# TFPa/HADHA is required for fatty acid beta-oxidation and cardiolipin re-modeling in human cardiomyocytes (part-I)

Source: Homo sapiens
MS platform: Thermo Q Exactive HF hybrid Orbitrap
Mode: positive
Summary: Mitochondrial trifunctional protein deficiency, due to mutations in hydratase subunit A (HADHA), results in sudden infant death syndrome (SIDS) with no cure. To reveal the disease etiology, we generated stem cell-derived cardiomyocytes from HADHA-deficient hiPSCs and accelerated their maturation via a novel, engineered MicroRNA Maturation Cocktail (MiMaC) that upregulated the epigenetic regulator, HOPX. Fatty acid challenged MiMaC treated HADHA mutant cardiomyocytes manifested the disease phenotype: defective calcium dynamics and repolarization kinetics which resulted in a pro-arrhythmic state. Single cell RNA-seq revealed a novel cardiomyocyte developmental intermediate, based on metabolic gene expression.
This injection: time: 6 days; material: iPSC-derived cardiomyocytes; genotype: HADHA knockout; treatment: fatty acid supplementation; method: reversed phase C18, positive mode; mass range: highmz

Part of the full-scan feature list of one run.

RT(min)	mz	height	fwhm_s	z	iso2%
4.66	1527.5750	7.9e4	3	-	-
4.66	1896.8616	7.8e4	2	-	-
4.66	1546.5753	7.2e4	2	-	-
4.66	1893.8554	6.8e4	3	-	-
4.66	1888.8592	6.4e4	3	-	-
4.66	1913.8502	5.9e4	2	-	-
4.66	1898.8469	5.8e4	5	-	-
4.66	1921.3361	5.4e4	2	2	-
4.66	1932.8251	5.1e4	3	-	-
4.67	1941.8309	6.1e4	3	-	-
4.67	1971.8202	4.6e4	5	-	-
4.68	1295.7819	1.1e5	4	1	-
4.68	1630.0160	5.2e4	2	-	-
4.69	1611.0310	8.7e4	2	1	46
4.69	1525.0469	1.7e5	3	1	84
4.69	1562.0228	9.1e4	2	1	-
4.69	1928.8276	4.9e4	3	-	-
4.69	1603.5420	4.7e4	4	-	-
4.69	1963.8259	4.0e4	4	-	-
4.69	1604.9995	3.8e4	2	-	-
4.70	1534.0791	4.1e5	2	1	-
4.70	1503.0593	2.8e5	3	1	-
4.70	1468.0296	2.2e5	2	1	-
4.70	1434.5524	1.9e5	2	-	-
4.70	1551.0577	1.9e5	3	1	-
4.70	1588.1244	1.5e5	3	1	-
4.70	1569.0749	1.5e5	5	1	-
4.70	1502.0423	1.4e5	2	-	-
4.70	1541.0359	1.3e5	3	-	-
4.70	1491.0229	1.3e5	2	-	-
4.70	1461.5715	1.2e5	2	1	-
4.70	1536.5636	1.2e5	2	-	-
4.70	1463.5404	1.1e5	1	1	-
4.70	1506.0837	1.0e5	2	-	-
4.70	1472.5700	9.8e4	1	2	-
4.70	1560.5626	9.5e4	1	-	-
4.70	1498.5669	8.5e4	2	-	-
4.70	1572.1112	8.2e4	3	-	-
4.70	1515.5593	8.2e4	2	-	-
4.70	1502.5568	7.6e4	2	-	-
4.70	1422.0763	7.5e4	1	-	-
4.70	1864.8411	7.1e4	1	-	-
4.70	1524.5804	7.0e4	4	-	-
4.70	1450.0822	7.0e4	4	-	-
4.70	1489.5543	6.9e4	2	-	-
4.70	1917.8286	6.8e4	2	1	-
4.70	1924.8372	6.7e4	2	-	-
4.70	1950.8343	6.7e4	3	-	-
4.70	1887.8431	6.6e4	4	-	-
4.70	1563.5693	6.4e4	3	1	-
4.70	1903.8314	6.3e4	1	-	-
4.70	1396.8109	5.9e4	3	2	-
4.70	1491.5624	5.7e4	1	-	-
4.70	1911.8480	5.5e4	5	1	-
4.70	1890.8372	5.4e4	2	-	-
4.70	1915.8330	5.4e4	2	-	-
4.70	1556.0290	4.5e4	2	-	-
4.70	1571.5538	4.2e4	3	-	-
4.71	1457.1036	4.2e5	2	1	-
4.71	1615.0699	3.7e5	2	1	53
4.71	1637.0620	3.3e5	2	1	54
4.71	1591.1410	2.4e5	2	-	-
4.71	1590.1568	2.4e5	1	-	-
4.71	1518.0613	2.4e5	3	1	-
4.71	1529.0759	2.0e5	3	1	-
4.71	1563.1102	1.9e5	6	-	-
4.71	1619.1102	1.8e5	2	1	-
4.71	1273.8016	1.5e5	2	-	-
4.71	1500.0783	1.4e5	3	1	-
4.71	1423.5571	1.2e5	2	2	-
4.71	1444.0874	1.2e5	2	-	-
4.71	1641.0921	1.1e5	3	1	107
4.71	1525.5639	1.0e5	2	-	-
4.71	1929.8407	9.4e4	1	-	-
4.71	1565.5493	8.9e4	2	-	-
4.71	1549.5671	7.9e4	4	1	82
4.71	1479.0638	7.8e4	3	1	-
4.71	1233.7835	7.7e4	3	1	-
4.71	1553.5561	7.5e4	2	-	-
4.71	1459.5639	7.3e4	1	-	-
4.71	1448.5637	7.0e4	1	2	-
4.71	1914.8529	6.9e4	3	-	-
4.71	1547.5750	6.8e4	3	-	-
4.71	1539.5425	6.8e4	2	2	-
4.71	1664.0761	6.6e4	3	-	-
4.71	1461.0448	6.3e4	1	-	-
4.71	1666.0853	6.3e4	2	-	-
4.71	1573.0211	6.3e4	3	-	-
4.71	1573.5577	6.2e4	2	1	88
4.71	1558.1265	6.0e4	3	-	-
4.71	1940.8260	5.9e4	3	-	-
4.71	1907.8359	5.9e4	3	-	-
4.71	1970.8072	5.2e4	4	-	-
4.71	1586.5537	4.7e4	4	1	-
4.71	1979.8286	4.6e4	2	-	-
4.71	1902.3270	4.2e4	4	-	-
4.71	1987.8100	4.1e4	2	-	-
4.71	1944.8469	3.8e4	4	-	-
4.71	1413.1655	2.0e5	3	1	-
4.71	1476.0965	1.9e5	3	-	-
4.71	1631.0427	8.1e4	3	-	-
4.71	1584.0566	6.8e4	4	-	-
4.71	1612.5502	6.7e4	3	-	-
4.71	1594.5430	6.6e4	3	-	-
4.71	1671.0380	6.5e4	2	-	-
4.71	1607.0284	6.2e4	3	-	-
4.71	1413.3314	6.1e4	2	-	-
4.71	1972.8192	5.7e4	3	1	-
4.71	1541.5374	5.7e4	2	-	-
4.71	1965.8278	5.0e4	5	1	104
4.72	1468.1332	1.1e5	3	-	-
4.72	1564.0259	9.0e4	5	-	-
4.72	1598.5508	7.6e4	5	2	-
4.73	1496.1089	4.4e5	3	1	59
4.73	1542.0688	2.5e5	2	-	-
4.73	1577.0658	2.4e5	4	1	54
4.73	1610.0881	1.3e5	2	-	-
4.73	1428.0434	1.2e5	3	1	45
4.73	1586.0471	9.6e4	2	-	-
4.73	1632.0682	9.4e4	4	1	-
4.73	1581.0220	8.5e4	4	1	-
4.73	1661.0891	8.0e4	6	1	-
4.73	1621.0161	5.9e4	3	-	-
4.73	1665.5433	4.5e4	2	-	-
4.73	1433.1610	4.5e4	2	-	-
4.73	1651.5496	3.6e4	3	-	-
4.74	1749.1115	2.5e5	4	-	-
4.74	1648.0821	2.5e5	3	-	-
4.74	1612.0922	2.2e5	3	1	-
4.74	1601.0653	2.1e5	8	-	-
4.74	1717.0489	2.0e5	3	-	-
4.74	1740.0401	1.9e5	3	1	34
4.74	1439.8234	1.1e5	3	1	42
4.74	1604.0762	9.6e4	3	1	66
4.74	1716.0349	8.7e4	2	-	-
4.74	1653.0798	8.6e4	4	1	-
4.74	1713.0380	7.7e4	2	1	-
4.74	1205.7489	7.6e4	2	1	-
4.74	1256.7803	5.9e4	1	-	-
4.74	1770.0658	5.8e4	2	-	-
4.74	1608.0315	5.3e4	4	-	-
4.74	1681.5313	5.0e4	3	-	-
4.74	1649.5403	4.9e4	2	-	-
4.74	1683.0717	4.6e4	4	-	-
4.74	1663.5449	4.5e4	2	-	-
4.74	1671.5411	4.4e4	2	1	-
4.74	1629.5447	4.4e4	2	-	-
4.74	1680.0219	4.4e4	4	-	-
4.75	1623.0710	4.0e5	3	1	53
4.75	1695.0684	3.8e5	2	-	-
4.75	1718.0561	3.5e5	3	1	44
4.75	1559.0510	2.1e5	3	1	43
4.75	1739.0335	1.1e5	3	-	-
4.75	1622.0635	1.1e5	2	-	-
4.75	1639.0965	8.4e4	5	-	-
4.75	1707.0680	7.0e4	2	-	-
4.75	1596.0340	6.9e4	1	1	-
4.75	1728.0028	4.4e4	2	-	-
4.75	1685.0891	4.3e4	4	-	-
4.75	1573.0536	4.1e5	2	1	45
4.75	1572.0451	1.0e5	2	-	-
4.75	1646.0500	8.1e4	2	-	-
4.75	1523.1123	6.6e4	2	-	-
4.75	1711.0145	6.6e4	1	1	-
4.75	1717.5450	6.4e4	2	-	-
4.75	1707.5551	5.7e4	2	-	-
4.75	1417.8410	5.2e4	3	1	-
4.75	1311.2823	5.1e4	2	-	-
4.75	1667.0232	4.6e4	2	1	-
4.75	1729.5499	4.6e4	2	-	-
4.75	1734.0121	4.4e4	2	-	-
4.75	1706.0571	4.4e4	3	2	-
4.75	1704.5332	3.9e4	2	2	-
4.75	1693.5424	3.7e4	1	2	-
4.75	1729.0284	5.3e4	2	1	-
4.76	1716.0523	6.5e4	2	-	-
4.76	1699.0992	4.4e5	5	1	51
4.76	1461.1429	1.8e5	4	1	-
4.76	1591.0660	1.6e5	1	1	-
4.76	1509.1314	1.5e5	2	1	-
4.76	1614.0631	1.1e5	2	-	-
4.76	1743.0379	6.2e4	3	1	-
4.76	1259.8015	4.5e4	3	1	-
4.76	1460.0600	4.3e4	2	-	-
4.76	1743.5579	4.3e4	2	2	-
4.76	1667.5478	3.7e4	1	-	-
4.76	1768.0707	2.3e5	1	-	-
4.76	1790.0560	1.3e5	1	-	-
4.76	1731.5531	3.8e4	3	1	-
4.77	1663.0732	2.7e5	2	1	55
4.77	1745.0826	2.4e5	2	-	-
4.77	1298.3050	8.5e4	1	-	-
4.77	1771.0842	6.5e4	2	-	-
4.77	1757.5692	5.0e4	1	-	-
4.77	1272.2998	4.7e4	2	2	-
4.77	1758.0739	4.2e4	1	-	-
4.77	1303.2801	3.9e4	1	-	-
4.77	1763.0545	3.6e4	1	1	-
4.78	1840.0676	2.4e5	2	1	50
4.78	1593.0865	2.1e5	3	1	-
